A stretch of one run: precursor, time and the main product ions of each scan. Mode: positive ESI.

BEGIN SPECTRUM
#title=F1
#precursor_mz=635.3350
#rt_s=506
306.1626	45
307.1663	357
351.1540	137
591.3313	21
591.3580	24
635.3371	1000
END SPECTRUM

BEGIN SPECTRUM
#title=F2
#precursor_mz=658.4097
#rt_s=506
84.9701	123
167.0865	81
171.0412	97
172.0880	113
201.0952	83
215.1082	119
216.1006	52
223.0733	85
227.1476	79
228.1104	40
228.8737	38
241.8867	99
259.0940	171
273.1816	81
283.1714	91
283.8441	54
284.1774	460
285.1849	776
294.0388	60
301.1791	216
311.1620	83
329.1700	109
353.2072	77
367.1815	73
410.7955	54
455.2179	95
567.3458	200
613.3448	71
658.4064	1000
END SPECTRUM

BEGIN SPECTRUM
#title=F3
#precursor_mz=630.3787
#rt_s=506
107.0829	48
199.0818	79
223.1149	52
229.1204	56
243.1405	102
253.1612	70
258.1260	56
265.1519	55
267.1693	82
273.1816	168
283.1751	103
284.1892	63
285.1839	1000
285.8270	64
301.1997	40
311.1620	83
330.1878	67
525.2971	67
END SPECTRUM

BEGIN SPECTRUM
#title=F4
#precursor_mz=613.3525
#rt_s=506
177.1183	158
199.1098	130
215.1023	118
223.1119	121
239.1366	130
241.0835	158
267.1693	121
273.1915	96
284.1758	133
285.1830	1000
301.1817	474
311.1690	164
329.1726	622
341.1653	43
467.1759	71
567.3465	276
END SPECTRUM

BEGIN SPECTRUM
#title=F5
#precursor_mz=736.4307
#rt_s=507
124.0840	1000
125.0692	972
315.1584	472
658.4097	403
END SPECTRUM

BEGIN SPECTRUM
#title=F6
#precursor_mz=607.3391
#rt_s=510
218.1190	147
276.1602	28
283.1648	157
305.1494	72
322.8849	81
323.1692	206
607.3373	1000
END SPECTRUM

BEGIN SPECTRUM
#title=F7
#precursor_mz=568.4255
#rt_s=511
119.1320	93
120.0886	131
135.1144	150
147.1154	148
153.9592	136
157.1003	415
159.1151	208
184.1233	179
185.1282	131
185.2012	129
187.1433	148
191.1020	141
197.1427	103
198.0929	129
199.1435	107
205.1638	98
210.1340	79
223.1060	74
259.2067	146
261.1981	26
264.1882	100
265.2006	88
281.1878	81
311.2357	86
339.2513	117
345.2497	110
409.2378	126
429.9060	86
430.3636	55
476.3640	334
476.4252	93
477.3803	117
479.4936	33
568.4253	1000
END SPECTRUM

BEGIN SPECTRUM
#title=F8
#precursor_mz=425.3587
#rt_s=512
107.0809	72
148.0501	52
191.1762	81
219.2036	92
235.2057	97
425.3593	1000
END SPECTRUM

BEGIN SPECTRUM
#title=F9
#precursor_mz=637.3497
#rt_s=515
306.9193	23
307.1645	534
308.1728	55
310.2088	23
311.3338	23
353.1728	357
353.2295	27
354.1716	22
371.2189	22
637.3508	1000
END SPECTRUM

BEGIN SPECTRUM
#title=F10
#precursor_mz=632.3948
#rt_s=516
197.1371	117
267.1854	128
283.1716	254
284.1824	55
285.1827	1000
285.2391	82
344.1975	96
542.2906	82
569.3544	301
615.3698	115
END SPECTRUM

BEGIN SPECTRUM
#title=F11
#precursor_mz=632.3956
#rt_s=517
203.1103	43
213.0912	59
217.1188	40
228.1157	103
228.1361	52
243.1391	50
269.1448	105
273.1847	62
283.1671	194
284.1746	613
285.1836	758
286.2007	46
303.2001	53
331.1829	135
343.1905	691
343.2407	66
569.3616	511
615.3693	1000
616.3661	120
632.3961	302
END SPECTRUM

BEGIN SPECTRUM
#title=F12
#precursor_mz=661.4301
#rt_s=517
213.0865	104
225.1238	77
226.1241	56
228.1134	209
229.1204	81
243.1343	110
245.1503	72
265.1617	72
268.1814	239
270.1540	92
283.1714	221
284.1804	532
285.1836	1000
286.1902	383
315.1867	131
332.1921	104
343.1879	83
344.1982	191
528.3177	63
570.3652	270
616.3679	835
620.9057	43
640.5312	47
661.4271	978
END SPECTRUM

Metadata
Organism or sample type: Rosmarinus officinalis
MS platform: Maxis II qTOF
Study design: 3D molecular cartography of a rosemary plant, mapping metabolite distribution across plant zones and organs (leaf, stem, flower). Samples were taken from numbered zones of one plant, with solvent blanks included.
Method: Maxis II qTOF
Setting: plant zone 1
Material: stem
Title: Rosmarinus officinalis - Rosemary plant - 3D molecular cartography
